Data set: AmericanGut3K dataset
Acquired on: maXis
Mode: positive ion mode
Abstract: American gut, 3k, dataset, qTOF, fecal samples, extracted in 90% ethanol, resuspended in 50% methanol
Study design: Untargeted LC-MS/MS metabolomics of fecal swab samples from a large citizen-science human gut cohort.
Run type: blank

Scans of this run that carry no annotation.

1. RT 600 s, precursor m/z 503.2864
[87.0532 542]
[119.0867 564]
[282.2701 542]
[300.9484 542]
[437.1884 759]
[457.2689 1301]
[458.2712 846]
[458.8497 521]
[500.2923 651]
[500.3347 521]
[501.1004 434]
[501.3064 673]
[501.3412 889]
[503.2791 10000]

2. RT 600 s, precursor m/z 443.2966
[87.0428 1363]
[90.9798 1565]
[125.9873 1565]
[147.0052 2222]
[196.0144 1161]
[287.9965 1060]
[328.9072 1262]
[341.1923 1918]
[399.2342 1666]
[400.2333 1666]
[440.5116 1515]
[441.2901 2374]
[441.5150 1717]
[443.2978 10000]

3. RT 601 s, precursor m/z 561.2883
[162.9956 424]
[226.9515 687]
[303.2353 424]
[310.3059 662]
[436.9810 512]
[458.2700 437]
[514.3647 450]
[515.3135 712]
[559.3816 10000]
[559.4660 424]
[559.5215 4382]

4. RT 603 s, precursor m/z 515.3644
[181.1162 2943]
[249.2327 2943]
[256.2696 2943]
[283.2598 2825]
[330.9704 3179]
[346.9905 4001]
[358.6806 2943]
[375.2701 3061]
[381.0949 3294]
[451.2503 4942]
[474.9980 2707]
[512.5362 3884]
[513.3464 10000]
[513.4056 6708]

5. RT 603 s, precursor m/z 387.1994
[80.9451 519]
[131.0700 427]
[221.1494 352]
[223.0624 408]
[283.1460 427]
[316.9761 408]
[339.3021 352]
[340.3526 352]
[341.1374 445]
[341.1911 538]
[343.1624 371]
[371.2283 482]
[385.2560 3767]
[387.2014 10000]

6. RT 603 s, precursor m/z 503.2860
[148.9344 451]
[158.9567 451]
[168.0741 624]
[170.9312 503]
[213.1405 520]
[217.1890 485]
[330.9836 520]
[334.8383 451]
[437.1795 762]
[457.2728 676]
[483.3414 468]
[501.3299 1577]
[501.3767 659]
[503.2847 10000]

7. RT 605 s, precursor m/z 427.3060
[90.9750 1635]
[173.1280 371]
[184.8870 401]
[257.0662 416]
[257.9757 520]
[289.9686 327]
[363.1817 342]
[370.2289 342]
[371.1666 357]
[393.3437 401]
[425.2895 714]
[425.4890 342]
[425.7629 431]
[427.3052 10000]

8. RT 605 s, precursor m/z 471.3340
[137.1213 7142]
[147.1140 4287]
[148.1239 5919]
[217.0623 4490]
[319.1547 4490]
[353.1491 4287]
[354.2616 3674]
[355.0354 4697]
[363.1108 5103]
[428.2713 6735]
[467.8352 6735]
[468.5337 10000]
[469.2020 4900]
[469.3115 8574]

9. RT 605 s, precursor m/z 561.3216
[81.0683 616]
[183.0606 486]
[282.2381 681]
[364.9779 486]
[399.2386 616]
[457.2796 502]
[476.9675 438]
[502.2940 843]
[515.3170 567]
[554.3721 454]
[559.2519 486]
[559.3802 9595]
[559.5185 3162]
[561.3265 10000]

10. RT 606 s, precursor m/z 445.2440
[140.9719 384]
[190.9004 457]
[212.1197 676]
[330.2920 457]
[341.2091 402]
[384.9891 475]
[399.2375 695]
[400.2311 402]
[425.3170 493]
[438.0339 567]
[443.2473 786]
[443.3024 2120]
[443.3294 2322]
[445.2429 10000]

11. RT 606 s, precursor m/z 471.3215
[109.1024 6513]
[177.1064 7675]
[229.2234 9072]
[251.0804 5117]
[273.2501 5581]
[279.0748 10000]
[311.1238 6045]
[409.1823 4653]
[467.5471 5347]
[468.3623 6513]
[468.5393 7909]
[469.2373 5117]
[469.2997 7208]
[469.3514 7442]

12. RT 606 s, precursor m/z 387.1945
[116.0508 424]
[146.0787 494]
[162.9945 753]
[216.9231 682]
[222.8724 518]
[304.9807 541]
[313.9411 753]
[341.1898 2825]
[385.1787 635]
[385.2504 3035]
[387.1975 10000]

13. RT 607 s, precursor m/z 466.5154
[127.1461 4311]
[133.0876 5000]
[134.0754 6555]
[138.9679 5347]
[200.9518 4140]
[227.2061 3966]
[264.9865 6034]
[338.1494 4311]
[345.2355 4311]
[399.0042 4140]
[409.2625 5518]
[421.3685 10000]
[426.9706 3966]
[450.3560 4311]

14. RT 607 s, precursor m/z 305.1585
[82.9444 4525]
[138.9025 4525]
[149.0929 8575]
[162.9960 7380]
[201.1230 6670]
[221.1398 9285]
[264.0160 3810]
[303.1028 10000]

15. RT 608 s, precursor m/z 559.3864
[87.0456 610]
[124.0878 610]
[207.1411 461]
[279.2336 670]
[398.9872 402]
[457.2737 595]
[469.3051 402]
[493.2478 521]
[515.3184 1324]
[555.8412 461]
[556.3016 446]
[556.3721 1875]
[557.3828 714]
[559.3790 10000]

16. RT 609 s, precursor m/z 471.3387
[171.1353 3815]
[240.2226 3421]
[245.1021 3158]
[349.1589 2763]
[360.9880 3421]
[401.0038 2631]
[405.2362 2894]
[407.1947 4208]
[425.3223 3552]
[468.2192 2763]
[468.5448 10000]
[469.2079 3158]
[469.3067 3815]
[469.3858 3552]

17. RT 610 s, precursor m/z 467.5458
[218.0466 6758]
[228.9559 6214]
[239.1514 6758]
[240.9664 9187]
[258.2408 7835]
[282.9717 6214]
[313.0648 6489]
[345.2385 6489]
[399.1778 6214]
[399.2755 6214]
[404.7429 8918]
[407.2530 6214]
[449.3048 9731]
[464.3588 10000]

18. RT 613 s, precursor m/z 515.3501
[148.9748 370]
[208.8883 339]
[242.9262 416]
[256.2612 432]
[344.9973 370]
[411.2816 447]
[447.3075 339]
[449.0584 401]
[452.2747 601]
[454.2598 401]
[469.3281 508]
[512.5004 432]
[513.3846 354]
[515.3514 10000]

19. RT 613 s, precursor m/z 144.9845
[121.9650 10000]
[122.9682 644]
[131.9597 3406]
[144.9817 3210]

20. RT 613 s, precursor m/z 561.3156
[133.9810 479]
[158.9612 691]
[226.9505 734]
[282.2727 903]
[310.3092 592]
[358.1981 409]
[457.2945 465]
[470.8274 409]
[495.0078 395]
[516.3155 1058]
[558.5753 550]
[559.3812 6602]
[559.5178 4739]
[561.3231 10000]

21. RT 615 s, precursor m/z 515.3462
[148.1130 338]
[306.0172 441]
[385.1548 397]
[447.2963 353]
[450.8404 529]
[469.3157 515]
[471.3218 441]
[485.3592 368]
[496.0235 353]
[496.3820 426]
[512.4209 544]
[512.4995 1661]
[513.3007 500]
[515.3505 10000]

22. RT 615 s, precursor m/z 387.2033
[82.9461 605]
[143.0784 510]
[165.0876 699]
[216.9177 492]
[220.9740 529]
[238.0474 340]
[341.1943 1210]
[342.2024 302]
[348.2308 359]
[385.2522 3232]
[385.2907 2382]
[387.2002 10000]

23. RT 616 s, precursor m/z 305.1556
[88.0743 623]
[90.9755 560]
[142.9363 685]
[222.9759 706]
[234.9998 664]
[245.1335 436]
[303.1013 415]
[303.2318 623]
[305.1566 10000]

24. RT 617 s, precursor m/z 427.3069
[80.9495 366]
[90.9743 1533]
[165.0998 352]
[243.2884 408]
[258.8861 562]
[280.2368 309]
[321.7170 464]
[324.8459 352]
[363.0608 394]
[380.2918 464]
[380.3184 591]
[409.2919 309]
[425.3067 478]
[427.3014 10000]

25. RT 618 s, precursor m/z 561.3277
[81.0286 458]
[88.0504 537]
[158.9684 1027]
[162.9984 474]
[175.0359 648]
[334.2790 632]
[457.2810 648]
[515.3192 537]
[522.9993 537]
[530.2748 616]
[533.3398 584]
[559.3823 10000]
[559.5143 2749]
[561.3271 9414]

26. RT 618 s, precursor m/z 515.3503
[178.0169 352]
[195.9682 514]
[210.1170 470]
[242.1478 352]
[282.0149 749]
[284.2772 587]
[369.2151 382]
[427.2603 396]
[452.2134 352]
[473.2668 426]
[473.4597 470]
[512.4958 441]
[513.5067 764]
[515.3563 10000]

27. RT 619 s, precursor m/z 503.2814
[209.1085 519]
[216.9284 502]
[275.0698 519]
[319.3063 467]
[411.2788 536]
[437.1916 640]
[457.2983 900]
[458.2763 709]
[459.2737 415]
[462.9464 432]
[500.6749 588]
[501.2615 605]
[501.3365 1626]
[503.2830 10000]

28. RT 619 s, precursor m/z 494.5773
[89.0587 5272]
[90.9763 9639]
[92.0549 6365]
[193.0453 5998]
[201.7883 8182]
[202.0376 6365]
[203.1162 4908]
[226.9537 10000]
[301.8062 5998]
[351.3736 5272]
[383.2293 5092]
[403.9887 5998]
[436.2029 5092]
[492.5506 6181]

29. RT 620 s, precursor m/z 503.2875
[190.9683 369]
[198.0791 312]
[209.0764 312]
[209.1176 525]
[281.1491 425]
[298.9720 369]
[336.9779 355]
[399.2300 582]
[437.1875 539]
[457.2732 582]
[458.2767 383]
[458.4733 454]
[501.3110 567]
[503.2834 10000]

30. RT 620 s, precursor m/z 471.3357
[177.1134 458]
[184.8685 475]
[245.1057 376]
[260.2385 622]
[260.9489 540]
[312.9646 524]
[346.2334 344]
[353.2769 638]
[400.8981 655]
[407.9685 409]
[409.2570 360]
[426.9962 638]
[469.2580 720]
[471.3291 10000]

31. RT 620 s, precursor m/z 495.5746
[87.0414 5223]
[158.9620 10000]
[235.1725 2743]
[235.8057 2390]
[236.9873 2301]
[252.8772 2655]
[326.9327 2833]
[375.2186 2743]
[402.2299 2390]
[437.1829 2921]
[447.2357 2833]
[493.0100 2655]
[493.2259 8497]
[493.5604 4071]

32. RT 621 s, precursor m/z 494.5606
[158.9617 410]
[187.0344 190]
[199.1306 173]
[203.1232 179]
[242.2765 334]
[365.8035 265]
[369.1314 144]
[369.1545 138]
[374.9492 196]
[450.8984 156]
[454.3336 173]
[465.7751 213]
[493.0309 179]
[494.5653 10000]

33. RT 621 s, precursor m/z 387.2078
[150.9312 695]
[156.1411 1158]
[163.1467 888]
[181.1091 965]
[216.9225 695]
[252.8764 849]
[273.2808 811]
[318.9951 1042]
[340.3489 927]
[341.1868 1428]
[342.1904 1235]
[343.1860 888]
[385.2561 10000]

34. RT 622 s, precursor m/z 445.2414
[139.0714 662]
[216.9268 497]
[243.1289 600]
[274.8823 642]
[357.1847 559]
[399.2311 1946]
[411.3141 642]
[426.3070 600]
[442.3297 559]
[442.9883 456]
[443.1386 621]
[443.3054 1760]
[443.3331 1967]
[445.2381 10000]

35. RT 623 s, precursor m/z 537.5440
[166.0575 853]
[187.1203 1731]
[198.1170 905]
[213.1391 1137]
[280.8518 1111]
[281.2880 1447]
[282.2765 10000]
[283.2791 4006]
[312.2982 853]
[371.8805 827]
[381.3377 853]
[454.7694 853]
[534.5588 1447]
[535.5643 905]

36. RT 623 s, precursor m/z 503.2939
[160.0270 3728]
[190.8991 3728]
[191.1027 3898]
[226.9579 4066]
[256.9589 4746]
[265.0240 3728]
[438.2392 4237]
[445.9791 3728]
[457.2753 4575]
[458.0868 3557]
[462.3931 4066]
[463.2791 4575]
[501.2348 3557]
[501.3319 10000]

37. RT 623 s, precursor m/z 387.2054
[117.9559 2167]
[131.0813 1817]
[137.0602 1747]
[219.0212 1817]
[225.1098 1398]
[263.2010 1747]
[299.1422 3984]
[315.1643 2027]
[318.9472 1608]
[341.1975 5732]
[346.9709 1538]
[385.1638 1608]
[385.2548 10000]
[385.2890 3495]

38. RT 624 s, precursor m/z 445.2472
[84.9080 1529]
[158.9674 1293]
[238.9103 1529]
[342.1970 1587]
[356.0371 1411]
[369.2421 1705]
[371.2216 1705]
[378.9088 1764]
[379.1922 1587]
[380.7122 2059]
[399.2360 7467]
[417.3683 1470]
[443.2960 10000]
[443.3364 9349]

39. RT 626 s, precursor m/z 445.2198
[162.9980 1365]
[215.1769 1312]
[216.9620 1365]
[275.8736 1312]
[284.1407 1967]
[330.9145 2350]
[341.0166 2022]
[399.2289 1584]
[400.2148 1912]
[400.2523 2076]
[427.2211 1365]
[443.2520 2514]
[443.2973 5516]
[443.3376 10000]

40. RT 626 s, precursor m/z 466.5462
[89.0570 5534]
[154.1294 8726]
[160.9678 5957]
[183.2164 7662]
[198.0903 7235]
[239.1446 10000]
[262.9955 7662]
[267.1462 7235]
[273.1515 8085]
[297.0817 8940]
[386.9984 9368]
[401.2090 5321]
[409.2130 5321]
[421.3615 6171]

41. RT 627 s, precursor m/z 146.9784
[82.0353 680]
[122.9626 737]
[123.9622 10000]
[124.9619 1048]
[125.9687 567]
[131.9616 510]
[133.9579 2891]
[146.9780 4221]

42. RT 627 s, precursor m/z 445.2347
[109.1016 329]
[140.0797 391]
[220.0393 329]
[226.9453 391]
[280.1478 329]
[306.8953 250]
[311.9029 423]
[374.9448 282]
[384.0137 626]
[399.2360 1377]
[402.6722 344]
[443.3024 2927]
[443.3259 2988]
[445.2395 10000]

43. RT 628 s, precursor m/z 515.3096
[80.9442 7388]
[283.0672 8911]
[311.1327 6737]
[320.0146 5219]
[327.1891 10000]
[381.1521 5652]
[430.9708 6955]
[445.0043 7174]
[467.2090 5219]
[471.2882 5000]
[474.9972 4781]
[476.3459 6304]
[512.3469 5000]
[513.5042 7388]

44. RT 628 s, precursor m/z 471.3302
[90.9754 682]
[117.9571 398]
[119.0827 611]
[122.0919 511]
[165.1312 355]
[287.1475 469]
[301.9513 327]
[302.9805 454]
[406.9959 312]
[435.0284 497]
[467.5397 312]
[469.1938 483]
[469.3201 795]
[471.3304 10000]

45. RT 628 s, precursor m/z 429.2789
[90.9768 987]
[221.0780 428]
[226.9509 987]
[257.2047 466]
[396.0456 484]
[415.2424 428]
[426.9969 466]
[427.1671 484]
[427.2601 1229]
[427.3022 10000]
[429.2782 4878]

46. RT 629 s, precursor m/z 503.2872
[133.0781 399]
[175.0025 305]
[241.0159 305]
[399.2515 328]
[400.2433 281]
[433.0237 316]
[436.9885 821]
[456.2330 340]
[457.2758 563]
[463.3665 328]
[483.7951 504]
[501.3451 1196]
[501.3819 692]
[503.2830 10000]

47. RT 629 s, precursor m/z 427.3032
[90.9753 1008]
[91.0550 472]
[177.1658 693]
[181.0242 410]
[255.0829 394]
[260.9504 551]
[295.2298 299]
[360.1801 425]
[384.9831 472]
[425.2056 362]
[427.3026 10000]

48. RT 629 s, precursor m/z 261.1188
[90.9737 10000]
[209.9150 2969]
[213.0760 3906]
[246.0577 3439]

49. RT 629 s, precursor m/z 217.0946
[80.9442 2789]
[90.9366 1361]
[90.9768 10000]
[158.9640 1972]
[161.0201 1904]

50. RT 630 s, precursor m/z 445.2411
[90.9771 554]
[148.9789 518]
[353.2242 482]
[376.9321 393]
[399.2309 464]
[400.2454 625]
[413.4479 947]
[427.3130 393]
[428.9767 446]
[442.9728 446]
[443.2581 804]
[443.3060 1982]
[443.3290 1857]
[445.2381 10000]
